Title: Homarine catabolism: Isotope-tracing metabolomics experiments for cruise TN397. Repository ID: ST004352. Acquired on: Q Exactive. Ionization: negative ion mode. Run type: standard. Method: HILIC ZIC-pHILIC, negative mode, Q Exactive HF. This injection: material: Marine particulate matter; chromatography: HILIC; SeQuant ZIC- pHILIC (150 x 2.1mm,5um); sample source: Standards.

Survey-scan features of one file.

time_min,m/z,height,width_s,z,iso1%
7.88,207.088,8.8e4,4,-,-
7.88,191.093,8.4e4,12,-,-
7.88,161.083,8.3e4,15,-,-
7.88,216.089,5.0e4,5,-,-
7.88,139.937,4.7e4,30,-,-
7.88,110.024,4.6e4,13,-,-
7.89,184.062,8.4e4,10,-,-
7.89,61.004,8.2e4,19,-,-
7.89,238.991,8.1e4,10,-,-
7.89,112.039,7.4e4,13,-,-
7.89,158.072,6.3e4,22,-,-
7.89,178.062,4.6e4,11,-,-
7.89,200.031,4.1e4,10,-,-
7.91,61.001,2.8e5,12,-,-
7.91,167.053,4.6e4,8,-,-
7.92,116.024,9.4e4,14,-,-
7.97,171.138,6.3e4,35,-,-
7.97,124.071,4.1e4,18,-,-
8.01,80.011,6.4e4,61,-,-
8.03,202.108,7.8e4,20,-,-
8.03,268.070,4.6e4,6,-,-
8.03,257.939,4.2e4,4,-,-
8.04,470.190,6.6e4,13,-,-
8.04,269.078,4.4e4,8,-,-
8.06,146.071,5.3e5,4,-,-
8.06,90.009,2.5e5,13,-,-
8.06,162.067,2.1e5,16,-,-
8.06,139.050,1.1e5,12,-,-
8.06,173.046,9.5e4,12,-,-
8.06,164.046,8.2e4,7,-,-
8.06,112.051,7.0e4,13,-,-
8.06,94.004,6.8e4,12,-,-
8.06,151.050,6.6e4,7,-,-
8.06,191.057,6.2e4,12,-,-
8.06,156.056,5.4e4,14,-,-
8.06,203.093,5.1e4,8,-,-
8.06,273.098,5.0e4,26,-,-
8.06,96.044,4.1e4,7,-,-
8.07,105.045,4.1e5,29,-,-
8.07,61.027,9.7e4,6,-,-
8.07,185.083,7.1e4,20,-,-
8.07,84.027,6.5e4,69,-,-
8.07,142.040,5.6e4,13,-,-
8.07,132.019,4.1e4,16,-,-
8.09,76.003,1.1e5,16,-,-
8.09,107.037,6.4e4,18,-,-
8.09,120.019,6.4e4,28,-,-
8.09,239.106,4.8e4,109,-,-
8.10,135.030,4.3e5,15,-,-
8.12,191.093,6.7e4,15,-,-
8.12,535.154,6.2e4,9,-,-
8.12,478.162,5.4e4,16,-,-
8.14,330.069,4.6e4,8,-,-
8.15,79.029,5.5e4,15,-,-
8.15,126.030,4.7e4,7,-,-
8.17,120.056,5.2e5,8,-,-
8.17,133.051,5.2e5,5,-,-
8.17,134.035,4.1e5,25,-,-
8.17,171.067,2.8e5,12,-,-
8.17,157.051,2.5e5,11,-,-
8.17,108.056,2.0e5,5,-,-
8.17,135.067,2.0e5,5,-,-
8.17,189.078,1.7e5,6,-,-
8.17,160.062,1.6e5,5,-,-
8.17,149.046,1.5e5,16,-,-
8.17,202.073,1.3e5,6,-,-
8.17,133.040,1.2e5,14,-,-
8.17,161.046,1.2e5,4,-,-
8.17,200.094,1.1e5,23,-,-
8.17,165.077,9.9e4,7,-,-
8.17,160.051,9.4e4,16,-,-
8.17,190.073,9.0e4,16,-,-
8.17,164.082,8.7e4,11,-,-
8.17,216.089,8.7e4,6,-,-
8.17,134.046,8.0e4,9,-,-
8.17,158.046,7.6e4,22,-,-
8.17,174.067,7.5e4,15,-,-
8.17,94.040,7.2e4,14,-,-
8.17,148.062,7.0e4,10,-,-
8.17,201.078,6.8e4,13,-,-
8.17,205.073,6.8e4,7,-,-
8.17,199.073,5.6e4,8,-,-
8.17,61.043,5.1e4,11,-,-
8.17,140.071,5.0e4,14,-,-
8.17,210.078,4.8e4,10,-,-
8.18,116.024,1.6e5,4,-,-
8.18,119.024,1.0e5,5,-,-
8.18,123.019,7.9e4,38,-,-
8.18,138.030,7.9e4,10,-,-
8.18,137.046,7.0e4,15,-,-
8.18,61.004,6.5e4,16,-,-
8.18,115.050,6.0e4,32,-,-
8.18,123.067,5.6e4,6,-,-
8.18,112.014,4.1e4,5,-,-
8.20,320.047,7.6e4,16,-,-
8.22,147.085,9.4e4,13,-,-
8.28,165.019,8.7e4,38,-,-
8.28,127.947,4.5e4,11,-,-
8.29,88.987,4.7e4,14,-,-
8.31,139.937,5.9e4,11,-,-
8.31,139.050,4.3e4,5,-,-
8.31,206.046,4.2e4,5,-,-
8.32,289.093,2.5e5,18,-,-
8.32,235.953,1.2e5,18,-,-
8.32,129.055,5.5e4,56,-,-
8.34,115.003,4.8e4,20,-,-
8.34,215.009,4.2e4,20,-,-
8.34,79.956,4.0e4,18,-,-
8.35,233.103,3.6e5,19,-,-
8.35,116.047,2.4e5,20,-,-
8.35,310.903,4.8e4,15,-,-
8.37,228.070,4.6e4,38,-,-
8.38,199.170,4.8e4,14,-,-
8.40,174.954,7.8e4,16,-,-
8.40,158.046,7.2e4,7,-,-
8.40,94.040,5.3e4,10,-,-
8.40,183.067,5.3e4,14,-,-
8.40,112.014,4.8e4,25,-,-
8.40,210.078,4.8e4,13,-,-
8.40,164.082,4.7e4,16,-,-
8.41,61.017,5.3e5,5,-,-
8.41,234.106,4.8e4,20,-,-
8.45,82.960,6.1e4,47,-,-
8.45,140.046,5.4e4,8,-,-
8.45,155.946,5.4e4,8,-,-
8.46,194.939,6.3e4,18,-,-
8.46,284.268,5.3e4,10,-,-
8.46,101.034,5.1e4,17,-,-
8.48,154.087,5.6e4,29,-,-
8.48,129.030,4.5e4,15,-,-
8.49,61.036,1.3e5,42,-,-
8.49,185.083,5.4e4,10,-,-
8.49,293.176,4.5e4,23,-,-
8.51,61.027,1.1e5,34,-,-
8.51,257.939,6.4e4,17,-,-
8.51,84.027,5.8e4,21,-,-
8.51,120.019,4.8e4,11,-,-
8.52,136.039,2.4e5,12,-,-
8.52,116.034,5.5e4,36,-,-
8.57,214.080,1.1e5,87,-,-
8.57,246.057,9.1e4,9,-,-
8.57,209.934,7.7e4,10,-,-
8.57,130.956,5.9e4,7,-,-
8.57,114.935,4.1e4,32,-,-
8.58,154.050,5.8e4,11,-,-
8.58,136.891,5.7e4,9,-,-
8.60,131.035,3.8e5,7,-,-
8.60,66.008,3.6e5,11,-,-
8.60,122.035,3.5e5,6,-,-
8.60,98.966,3.2e5,16,-,-
8.60,146.071,3.1e5,4,-,-
8.60,190.062,2.1e5,7,-,-
8.60,135.067,1.7e5,5,-,-
8.60,134.894,1.5e5,9,-,-
8.60,160.062,1.5e5,5,-,-
8.60,140.046,1.0e5,4,-,-
8.60,139.050,8.4e4,39,-,-
8.60,288.909,7.1e4,6,-,-
8.60,174.067,7.0e4,5,-,-
8.60,225.089,7.0e4,15,-,-
8.60,191.093,6.5e4,8,-,-
8.60,94.003,6.2e4,17,-,-
8.60,174.078,6.1e4,15,-,-
8.60,150.030,6.0e4,11,-,-
8.60,151.062,6.0e4,18,-,-
8.60,126.030,5.8e4,15,-,-
8.60,137.046,5.4e4,17,-,-
8.60,188.057,5.2e4,8,-,-
8.60,201.078,4.5e4,19,-,-
8.61,210.931,2.9e5,11,-,-
8.63,286.912,1.1e5,12,-,-
8.63,211.912,5.1e4,11,-,-
8.63,95.060,4.6e4,18,-,-
8.64,119.034,2.1e5,11,-,-
8.69,232.925,9.8e4,22,-,-
8.69,134.046,4.5e4,19,-,-
8.70,173.957,1.5e5,30,-,-
8.70,61.009,6.1e4,10,-,-
8.70,155.946,4.6e4,11,-,-
8.72,156.056,6.2e4,26,-,-
8.72,115.050,4.2e4,14,-,-
8.73,170.996,1.4e5,66,-,-
8.73,310.902,6.0e4,6,-,-
8.73,154.087,4.5e4,17,-,-
8.75,61.998,1.3e5,136,-,-
8.75,94.963,4.1e4,6,-,-
8.76,73.016,6.6e4,10,-,-
8.76,287.077,6.5e4,18,-,-
8.76,185.045,5.1e4,19,-,-
8.78,142.086,1.4e5,13,-,-
8.78,76.990,4.0e4,12,-,-
8.79,202.048,7.2e4,9,-,-
8.79,140.071,4.7e4,16,-,-
8.81,90.009,2.1e5,13,-,-
8.81,140.046,8.3e4,48,-,-
8.81,120.019,6.9e4,19,-,-
8.81,94.040,6.6e4,10,-,-
8.81,93.045,5.9e4,14,-,-
8.81,129.030,5.2e4,8,-,-
8.81,123.067,5.2e4,16,-,-
8.81,110.024,5.1e4,51,-,-
8.81,126.030,4.8e4,12,-,-
8.81,228.089,4.4e4,16,-,-
8.82,144.056,1.6e5,10,-,-
8.82,160.051,8.8e4,13,-,-
8.82,117.055,7.5e4,20,-,-
8.82,107.037,6.1e4,10,-,-
8.82,201.078,5.7e4,18,-,-
8.82,191.093,5.7e4,16,-,-
8.82,188.057,5.2e4,7,-,-
8.82,142.040,4.7e4,11,-,-
8.84,230.103,3.0e5,16,-,-
8.84,354.032,5.4e4,12,-,-
8.84,199.170,4.3e4,15,-,-
8.84,122.071,4.0e4,13,-,-
8.86,114.547,1.8e5,15,-,-
8.86,391.155,8.8e4,13,-,-
8.86,214.081,8.6e4,13,-,-
8.86,75.993,5.1e4,6,-,-
8.86,210.078,4.0e4,15,-,-
8.87,186.113,1.8e5,14,-,-
8.87,112.039,5.9e4,48,-,-
8.87,99.044,4.0e4,9,-,-
8.90,136.051,4.4e5,11,-,-
8.90,107.043,3.1e5,17,-,-
8.90,76.987,2.0e5,6,-,-
8.90,152.046,8.5e4,17,-,-
8.90,185.083,6.5e4,20,-,-
8.90,158.046,5.5e4,15,-,-
8.90,94.004,5.5e4,18,-,-
8.90,225.089,5.3e4,10,-,-
8.90,109.051,5.3e4,9,-,-
8.90,115.029,5.1e4,8,-,-
8.90,176.057,4.6e4,11,-,-
8.90,196.062,4.4e4,11,-,-
8.92,200.094,6.1e4,29,-,-
8.93,112.014,5.7e4,37,-,-
8.96,338.004,2.1e5,15,-,-
8.98,115.003,5.0e4,20,-,-
8.99,61.005,9.5e4,12,-,-
8.99,100.003,5.8e4,70,-,-
9.01,165.041,1.1e5,15,-,-
9.01,166.034,9.0e4,9,-,-
9.02,210.059,1.3e5,30,-,-
9.02,61.036,1.3e5,12,-,-
9.04,96.976,5.0e5,73,-,-
9.04,68.024,6.1e4,11,-,-
9.05,61.017,5.6e5,6,-,-
9.07,61.001,4.0e5,13,-,-
9.07,82.960,7.6e4,37,-,-
9.08,96.984,1.6e5,264,-,-
9.16,107.043,2.8e5,5,-,-
9.16,123.019,7.4e4,9,-,-
9.16,138.030,6.7e4,33,-,-
9.16,215.092,6.3e4,20,-,-
9.16,124.060,5.2e4,18,-,-
9.16,188.093,4.7e4,23,-,-
9.16,158.071,4.6e4,6,-,-
9.16,204.088,4.4e4,10,-,-
9.17,122.035,2.8e5,9,-,-
9.17,79.029,6.6e4,15,-,-
9.17,210.078,5.6e4,19,-,-
9.17,216.089,4.9e4,8,-,-
9.17,191.093,4.7e4,14,-,-
9.17,193.073,4.6e4,8,-,-
9.17,115.050,4.6e4,13,-,-
9.19,190.062,4.6e4,10,-,-
9.20,287.077,9.4e4,16,-,-
9.22,96.976,4.4e5,6,-,-
9.22,61.004,1.2e5,33,-,-
9.22,140.071,6.1e4,39,-,-
9.22,137.046,5.0e4,8,-,-
9.23,203.093,5.1e4,5,-,-
9.23,226.922,4.1e4,8,-,-
9.25,117.055,4.6e4,5,-,-
9.25,171.138,4.4e4,4,-,-
9.25,375.225,4.2e4,7,-,-
9.26,209.090,6.4e4,15,-,-
9.26,61.043,5.9e4,27,-,-
9.28,216.124,3.1e5,14,1,12
9.28,361.074,2.1e5,10,-,-
9.28,260.114,1.7e5,11,-,-
9.28,135.055,6.9e4,32,-,-
9.28,228.070,6.3e4,77,-,-
9.28,199.170,5.1e4,6,-,-
9.28,80.011,4.8e4,25,-,-
9.28,103.028,4.5e4,13,-,-
9.28,145.097,4.2e4,12,-,-
9.28,148.112,4.0e4,14,-,-
9.29,109.541,9.2e4,12,-,-
9.29,201.100,7.2e4,5,-,-
9.29,83.013,7.0e4,28,-,-
9.29,284.268,4.4e4,33,-,-
9.31,96.976,4.4e5,5,-,-
9.31,164.082,4.9e4,7,-,-
9.34,94.004,5.5e4,13,-,-
9.34,148.062,4.9e4,23,-,-
9.35,122.035,2.6e5,19,-,-
9.35,179.057,7.4e4,19,-,-
9.35,158.072,6.4e4,14,-,-
9.35,76.990,6.4e4,46,-,-
9.35,215.009,5.9e4,23,-,-
9.35,191.056,5.1e4,6,-,-
9.35,129.030,4.8e4,34,-,-
9.37,174.078,5.4e4,14,-,-
9.38,61.017,4.8e5,5,-,-
9.38,164.046,8.0e4,43,-,-
9.38,151.051,6.1e4,15,-,-
9.38,115.050,5.0e4,11,-,-
9.38,99.044,4.4e4,14,-,-
9.40,96.976,4.8e5,12,-,-
9.41,114.055,1.9e5,4,-,-
9.41,174.954,8.8e4,14,-,-
9.41,123.019,6.5e4,28,-,-
9.41,155.946,4.0e4,12,-,-
9.43,61.005,8.6e4,14,-,-
9.43,256.236,6.9e4,25,-,-
9.43,156.943,4.3e4,5,-,-
9.43,242.104,4.1e4,28,-,-
9.44,160.051,1.3e5,23,-,-
9.44,164.082,5.8e4,6,-,-
9.44,310.902,5.0e4,4,-,-
9.46,284.268,6.1e4,15,-,-
9.46,95.060,5.5e4,46,-,-
9.46,239.140,4.9e4,21,-,-
9.46,112.039,4.3e4,14,-,-
9.47,61.036,1.1e5,21,-,-
9.47,94.040,6.0e4,26,-,-
9.47,84.027,5.8e4,10,-,-
9.47,154.087,4.2e4,6,-,-
9.50,144.056,1.6e5,5,-,-
9.50,172.062,1.3e5,11,-,-
9.50,89.013,1.3e5,5,-,-
9.50,133.040,9.5e4,28,-,-
9.50,235.954,9.4e4,10,-,-
9.50,201.078,7.1e4,14,-,-
9.50,108.039,6.9e4,32,-,-
9.50,165.077,5.8e4,17,-,-
9.50,107.037,5.6e4,8,-,-
9.50,213.087,4.1e4,9,-,-
9.52,121.051,5.4e5,15,-,-
9.52,105.045,4.2e5,39,-,-
9.52,131.035,4.1e5,5,-,-
9.52,118.040,3.1e5,17,-,-
9.52,146.071,2.8e5,5,-,-
9.52,171.067,2.8e5,5,-,-
9.52,157.050,2.7e5,33,-,-
9.52,147.067,2.6e5,6,-,-
9.52,159.067,2.3e5,17,-,-
9.52,190.062,1.7e5,6,-,-
9.52,162.067,1.7e5,18,-,-
9.52,135.067,1.5e5,15,-,-
9.52,198.078,1.3e5,16,-,-
9.52,119.024,1.2e5,6,-,-
9.52,200.094,1.0e5,6,-,-
9.52,113.060,9.1e4,26,-,-
9.52,173.046,9.0e4,8,-,-
9.52,98.035,8.9e4,11,-,-
9.52,161.082,8.3e4,11,-,-
9.52,150.030,7.8e4,47,-,-
9.52,225.089,7.3e4,15,-,-
9.52,185.083,6.9e4,11,-,-
9.52,174.078,6.5e4,7,-,-
9.52,183.067,6.4e4,10,-,-
9.52,193.073,5.3e4,15,-,-
9.52,204.088,4.9e4,11,-,-
9.52,174.067,4.8e4,5,-,-
9.52,172.007,4.7e4,15,-,-
9.52,200.057,4.1e4,7,-,-
9.53,104.024,7.8e4,19,-,-
9.53,85.040,4.8e4,6,-,-
9.53,151.062,4.0e4,7,-,-
9.55,61.027,9.7e4,48,-,-
9.55,115.003,5.8e4,35,-,-
9.56,76.987,2.3e5,5,-,-
9.56,213.073,8.5e4,9,-,-
9.56,78.966,6.8e4,92,-,-
9.59,117.928,4.0e4,14,-,-
9.61,129.055,8.0e4,20,-,-
9.61,134.046,6.7e4,27,-,-
9.62,405.097,5.8e4,11,-,-
9.64,173.957,1.6e5,25,-,-
9.64,214.081,1.2e5,19,-,-
9.65,208.934,1.1e5,12,-,-
9.65,77.968,6.9e4,130,-,-
9.65,216.089,6.1e4,29,-,-
9.65,201.078,4.2e4,5,-,-
9.67,154.947,4.7e5,29,-,-
9.67,232.925,1.2e5,14,-,-
9.67,94.931,5.9e4,7,-,-
9.67,211.912,5.8e4,7,-,-
9.67,155.946,5.7e4,8,-,-
9.67,210.931,5.4e4,21,-,-
9.67,310.902,5.2e4,11,-,-
9.70,61.027,9.1e4,19,-,-
9.72,61.005,9.7e4,9,-,-
9.72,73.016,7.0e4,17,-,-
9.72,140.046,4.9e4,13,-,-
9.73,61.009,5.0e4,7,-,-
9.75,91.039,5.7e4,14,-,-
